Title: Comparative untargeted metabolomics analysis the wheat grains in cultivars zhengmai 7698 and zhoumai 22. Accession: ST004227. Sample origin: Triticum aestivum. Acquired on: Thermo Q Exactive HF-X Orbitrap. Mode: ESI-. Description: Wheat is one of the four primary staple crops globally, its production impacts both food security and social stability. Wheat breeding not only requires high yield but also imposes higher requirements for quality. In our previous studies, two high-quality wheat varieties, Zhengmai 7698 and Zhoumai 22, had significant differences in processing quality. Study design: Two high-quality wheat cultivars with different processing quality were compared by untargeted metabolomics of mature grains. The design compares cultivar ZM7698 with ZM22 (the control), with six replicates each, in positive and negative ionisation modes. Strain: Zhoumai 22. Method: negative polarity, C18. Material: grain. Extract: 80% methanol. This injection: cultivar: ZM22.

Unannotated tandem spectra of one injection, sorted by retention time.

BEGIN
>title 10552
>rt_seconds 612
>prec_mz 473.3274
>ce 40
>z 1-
69.0334:37
83.0491:442
93.8579:28
125.0596:257
154.1172:31
283.1400:30
290.1056:30
300.9902:199
357.3217:94
429.3369:455
465.0953:32
473.3336:1000
END

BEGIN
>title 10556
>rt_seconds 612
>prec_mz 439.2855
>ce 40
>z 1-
65.0532:38
112.9856:103
123.0453:98
135.0455:141
151.0405:50
153.0563:40
179.0343:311
219.0690:58
233.0839:55
300.9749:247
301.0171:89
301.2809:40
302.1556:52
439.2841:1000
END

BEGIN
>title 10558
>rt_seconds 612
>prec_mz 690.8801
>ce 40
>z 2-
120.5253:271
129.4417:246
178.5919:274
217.9550:644
217.9809:1000
293.2856:316
300.9810:550
315.4643:268
952.8483:307
1025.2683:328
1344.5044:271
END

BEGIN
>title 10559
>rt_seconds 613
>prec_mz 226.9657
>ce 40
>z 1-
70.9982:33
78.9587:36
86.9932:46
92.9951:42
102.9885:100
114.9876:135
130.9827:691
140.9957:35
142.9931:84
152.9961:68
158.9779:1000
162.9994:86
166.9970:30
178.9939:89
181.0725:60
206.9897:78
END

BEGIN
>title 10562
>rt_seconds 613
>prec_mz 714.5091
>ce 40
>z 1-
78.9579:284
96.9694:33
152.9949:335
255.2045:35
255.2330:1000
301.0013:109
458.2747:33
714.5087:475
END

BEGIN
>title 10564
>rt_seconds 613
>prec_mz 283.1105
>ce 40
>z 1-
267.0793:119
268.0871:28
283.1106:1000
END

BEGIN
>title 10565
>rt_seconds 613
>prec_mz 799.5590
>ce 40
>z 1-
71.0067:104
91.0781:116
152.0096:100
255.2362:292
279.2349:149
289.7856:115
292.7893:108
300.9860:1000
390.3821:114
709.9700:129
710.0945:131
731.0214:105
END

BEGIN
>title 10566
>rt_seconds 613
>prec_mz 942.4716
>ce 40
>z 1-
178.7848:152
279.2362:200
287.1736:163
301.0013:1000
661.9853:193
709.7117:289
738.5165:203
END

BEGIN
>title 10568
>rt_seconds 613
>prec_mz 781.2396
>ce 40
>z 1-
215.0430:87
215.0634:1000
300.9740:151
517.8518:88
END

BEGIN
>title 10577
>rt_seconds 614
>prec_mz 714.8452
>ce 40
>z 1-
78.9579:284
152.9951:369
255.2054:41
255.2330:1000
300.9796:84
458.2721:33
711.0620:32
END

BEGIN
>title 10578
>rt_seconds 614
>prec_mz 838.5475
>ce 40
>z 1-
74.0050:276
78.9584:327
300.9972:1000
487.1061:280
500.3968:279
621.8937:324
688.8480:285
END

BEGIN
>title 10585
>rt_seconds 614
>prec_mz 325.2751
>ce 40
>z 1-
59.0130:64
69.0264:25
78.9580:48
104.0080:21
136.9320:46
180.9237:74
183.0139:90
256.9858:41
263.0666:24
264.9903:46
279.2364:54
281.2892:88
284.9978:29
300.9795:47
301.0116:24
304.9942:43
306.9577:33
325.2750:1000
END

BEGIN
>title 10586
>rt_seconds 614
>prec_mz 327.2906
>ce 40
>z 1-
59.0127:495
102.9485:42
146.9388:40
190.9300:28
214.7692:22
240.9909:21
300.9932:59
327.2908:1000
END

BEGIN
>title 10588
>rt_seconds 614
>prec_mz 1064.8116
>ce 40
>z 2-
300.9911:1000
328.4928:109
379.2036:131
436.8305:130
565.8347:122
710.1078:260
1458.0575:146
1819.0592:139
1949.4822:172
END

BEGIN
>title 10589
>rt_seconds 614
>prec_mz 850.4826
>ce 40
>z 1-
267.8025:113
300.9924:1000
323.9012:126
710.1983:240
710.3164:153
713.8398:132
END

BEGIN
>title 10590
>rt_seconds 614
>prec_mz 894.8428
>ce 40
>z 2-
216.4975:1000
297.4704:110
300.9952:279
1415.4867:131
1724.1409:133
END

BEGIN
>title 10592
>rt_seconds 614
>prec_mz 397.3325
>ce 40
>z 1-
58.9275:39
90.9327:99
96.9596:67
102.9328:50
146.9234:127
192.9300:148
299.0625:47
300.9948:369
343.1259:43
397.3327:1000
END

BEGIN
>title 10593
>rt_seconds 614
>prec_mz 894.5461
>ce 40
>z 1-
112.9855:254
186.8349:281
213.0938:220
300.9420:228
300.9970:1000
518.9924:229
528.5688:229
END

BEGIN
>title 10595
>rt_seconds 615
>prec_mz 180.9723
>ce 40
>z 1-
112.9846:1000
END

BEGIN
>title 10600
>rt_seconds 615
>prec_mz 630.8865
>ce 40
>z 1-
99.0943:110
108.9410:124
111.1396:119
195.2233:131
300.9943:1000
510.1259:146
END

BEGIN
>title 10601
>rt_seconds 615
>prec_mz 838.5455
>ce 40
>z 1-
78.9583:288
123.0547:257
179.0152:252
273.8503:282
301.0031:1000
356.7201:273
392.8047:302
495.0643:305
691.3760:309
725.6445:296
END

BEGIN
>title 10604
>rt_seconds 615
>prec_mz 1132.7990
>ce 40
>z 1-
276.8500:170
300.9840:1000
301.0384:215
412.1502:216
711.9595:205
END

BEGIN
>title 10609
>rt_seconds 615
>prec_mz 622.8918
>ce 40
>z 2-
105.0955:54
129.7377:48
152.9943:116
213.6483:1000
248.8127:52
262.8271:51
300.9999:257
446.0853:70
END

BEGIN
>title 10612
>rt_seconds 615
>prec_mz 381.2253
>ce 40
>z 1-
75.0076:770
78.9586:112
99.9244:93
141.9878:105
174.9572:145
176.9623:141
253.0976:107
255.2100:108
255.2323:448
260.9879:95
300.9617:255
301.0038:1000
313.2439:373
323.2264:170
340.9877:175
361.0078:146
367.0006:103
END

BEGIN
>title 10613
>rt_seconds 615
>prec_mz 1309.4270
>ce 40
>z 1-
103.0218:178
113.0379:200
300.9645:324
301.0068:1000
709.9853:281
862.9658:224
END

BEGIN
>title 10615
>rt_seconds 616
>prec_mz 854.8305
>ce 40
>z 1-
92.9040:221
225.8748:223
300.9914:1000
347.1809:323
END

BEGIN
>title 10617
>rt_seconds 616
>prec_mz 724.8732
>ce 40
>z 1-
112.9847:423
180.9741:86
195.9669:81
214.9488:1000
225.0853:84
248.9640:88
300.9957:327
316.9509:202
441.3440:80
660.3093:99
END

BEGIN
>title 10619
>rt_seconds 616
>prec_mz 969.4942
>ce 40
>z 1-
78.9587:185
96.0231:118
115.8841:122
202.8206:122
214.7584:758
214.7846:1000
255.2356:137
300.9926:511
427.8506:141
833.5345:587
857.3849:130
END

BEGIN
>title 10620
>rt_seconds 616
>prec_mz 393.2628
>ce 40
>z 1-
71.0493:79
78.9581:66
181.1354:42
193.7672:45
253.2551:62
281.2891:159
300.9644:69
301.0061:221
324.9676:163
325.2747:1000
END

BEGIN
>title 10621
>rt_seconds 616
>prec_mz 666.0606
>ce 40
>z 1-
52.0116:263
96.8726:246
300.9865:1000
303.2454:362
574.0494:289
666.0703:480
END

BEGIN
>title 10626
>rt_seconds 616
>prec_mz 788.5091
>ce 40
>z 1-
78.9585:576
125.9629:267
152.9965:544
279.2364:602
300.9316:441
300.9923:1000
332.9777:333
END

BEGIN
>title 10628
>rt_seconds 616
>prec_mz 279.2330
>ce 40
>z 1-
214.2256:16
214.2516:24
238.9946:5
279.2328:1000
END

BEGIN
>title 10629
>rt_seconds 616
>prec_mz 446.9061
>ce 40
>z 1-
118.9664:40
146.9603:466
174.9555:1000
213.7642:242
242.9433:499
300.9924:78
310.9374:76
END

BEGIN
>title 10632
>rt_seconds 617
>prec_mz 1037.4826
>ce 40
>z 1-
78.9587:465
152.9958:316
255.2347:307
279.2378:426
300.9667:530
301.0064:450
398.9751:294
462.4622:240
472.5793:279
833.5272:1000
END

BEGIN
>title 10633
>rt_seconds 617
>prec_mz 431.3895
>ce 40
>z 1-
56.0215:16
114.9879:32
130.9832:51
152.9955:30
158.9778:170
165.0557:74
178.8410:19
226.9669:72
301.0013:52
389.3822:50
431.3914:1000
END

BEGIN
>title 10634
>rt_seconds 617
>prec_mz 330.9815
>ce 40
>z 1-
78.9579:649
83.9673:51
96.9693:54
125.0243:89
141.0201:61
186.9426:50
186.9793:117
215.7552:184
244.9832:405
262.9941:1000
290.9897:67
300.9817:141
306.9865:69
310.9972:89
325.2837:63
END

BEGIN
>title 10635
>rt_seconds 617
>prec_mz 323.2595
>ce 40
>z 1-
178.9939:125
186.9402:194
195.9268:90
214.0514:595
214.0779:769
216.9913:88
219.0055:111
254.9315:126
255.2331:1000
262.9958:111
279.2689:514
283.0042:97
301.0064:199
302.9890:208
323.2636:880
END

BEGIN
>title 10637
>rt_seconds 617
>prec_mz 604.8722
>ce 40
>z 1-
112.9859:291
171.0378:271
189.8695:269
190.1883:311
277.2019:263
300.9951:1000
403.4597:326
447.8049:338
516.0233:280
594.3862:342
END

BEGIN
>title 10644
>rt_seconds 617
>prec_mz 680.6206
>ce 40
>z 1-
60.0730:55
140.0293:62
214.8000:856
223.2079:105
253.2209:79
300.9832:198
337.3463:278
383.3556:110
426.4001:67
487.1692:62
680.6229:1000
END

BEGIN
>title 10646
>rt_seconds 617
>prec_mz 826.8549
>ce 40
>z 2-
213.5576:193
213.5840:139
277.2171:54
279.2331:1000
279.2690:31
281.2477:48
300.9757:65
766.5401:856
766.6999:38
END
